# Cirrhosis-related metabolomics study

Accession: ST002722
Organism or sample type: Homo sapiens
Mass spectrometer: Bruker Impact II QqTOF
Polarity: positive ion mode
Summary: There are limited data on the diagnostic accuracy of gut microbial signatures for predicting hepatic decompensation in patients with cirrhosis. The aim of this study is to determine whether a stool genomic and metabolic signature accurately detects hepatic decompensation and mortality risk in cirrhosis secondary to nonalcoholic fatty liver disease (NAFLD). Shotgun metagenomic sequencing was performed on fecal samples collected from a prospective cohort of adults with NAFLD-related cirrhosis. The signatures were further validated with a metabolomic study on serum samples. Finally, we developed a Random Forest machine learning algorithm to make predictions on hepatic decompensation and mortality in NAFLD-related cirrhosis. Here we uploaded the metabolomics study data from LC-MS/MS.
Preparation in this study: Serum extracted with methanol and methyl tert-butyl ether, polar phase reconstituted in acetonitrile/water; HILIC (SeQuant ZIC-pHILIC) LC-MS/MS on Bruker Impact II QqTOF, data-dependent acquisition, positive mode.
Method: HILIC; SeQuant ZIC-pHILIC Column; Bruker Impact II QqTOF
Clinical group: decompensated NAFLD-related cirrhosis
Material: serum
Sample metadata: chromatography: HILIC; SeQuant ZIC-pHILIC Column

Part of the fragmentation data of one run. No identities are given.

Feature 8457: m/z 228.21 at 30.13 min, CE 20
67.06:46 | 81.07:71 | 95.09:100 | 109.11:87 | 175.15:42

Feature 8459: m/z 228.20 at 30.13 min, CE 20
67.06:52 | 81.07:37 | 83.09:40 | 95.09:100 | 97.11:32 | 109.11:67

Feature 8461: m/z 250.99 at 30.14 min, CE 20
196.97:71 | 223.98:94 | 242.00:100 | 251.00:46

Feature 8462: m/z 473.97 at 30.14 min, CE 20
464.96:94 | 473.97:100

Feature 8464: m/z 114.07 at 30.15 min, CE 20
114.07:100

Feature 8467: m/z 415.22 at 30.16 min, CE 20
119.09:100

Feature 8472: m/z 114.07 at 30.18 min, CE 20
114.07:100

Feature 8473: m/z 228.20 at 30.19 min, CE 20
67.06:51 | 81.07:30 | 95.09:100 | 109.11:33

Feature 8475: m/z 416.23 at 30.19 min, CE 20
119.09:100

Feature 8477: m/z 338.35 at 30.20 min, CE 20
90.06:75 | 338.35:100

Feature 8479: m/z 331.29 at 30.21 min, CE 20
91.06:100 | 149.03:40

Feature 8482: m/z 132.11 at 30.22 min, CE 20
73.07:43 | 86.10:100

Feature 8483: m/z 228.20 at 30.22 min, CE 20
67.06:41 | 81.07:32 | 83.09:28 | 95.09:100 | 109.11:25

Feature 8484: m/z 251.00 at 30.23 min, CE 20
196.97:82 | 223.98:100 | 241.99:90 | 250.99:69

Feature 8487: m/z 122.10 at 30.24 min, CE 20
122.10:100

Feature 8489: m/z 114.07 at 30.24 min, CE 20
70.07:100 | 114.07:86

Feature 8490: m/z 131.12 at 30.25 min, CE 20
73.07:76 | 86.10:100

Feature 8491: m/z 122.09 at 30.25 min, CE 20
122.10:100

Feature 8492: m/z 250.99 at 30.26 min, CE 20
196.97:46 | 223.98:100 | 241.99:56 | 250.99:64

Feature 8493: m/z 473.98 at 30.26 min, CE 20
473.97:100

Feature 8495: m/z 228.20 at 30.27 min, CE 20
67.06:41 | 69.07:24 | 81.07:38 | 83.09:33 | 95.09:100 | 109.11:39 | 175.15:30

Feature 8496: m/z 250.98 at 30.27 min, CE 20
196.97:58 | 223.98:100 | 241.99:87 | 250.99:49

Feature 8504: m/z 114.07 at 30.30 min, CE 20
114.07:100

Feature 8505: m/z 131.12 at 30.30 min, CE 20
86.10:100

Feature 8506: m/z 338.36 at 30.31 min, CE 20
338.35:100

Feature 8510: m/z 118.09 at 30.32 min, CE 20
72.08:100

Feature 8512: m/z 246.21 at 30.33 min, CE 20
246.21:100

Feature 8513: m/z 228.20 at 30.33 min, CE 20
67.06:34 | 69.07:25 | 81.07:55 | 95.09:100 | 109.11:35

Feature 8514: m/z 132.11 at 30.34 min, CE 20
73.07:86 | 86.10:100 | 89.07:56

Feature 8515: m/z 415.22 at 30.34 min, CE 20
119.09:100
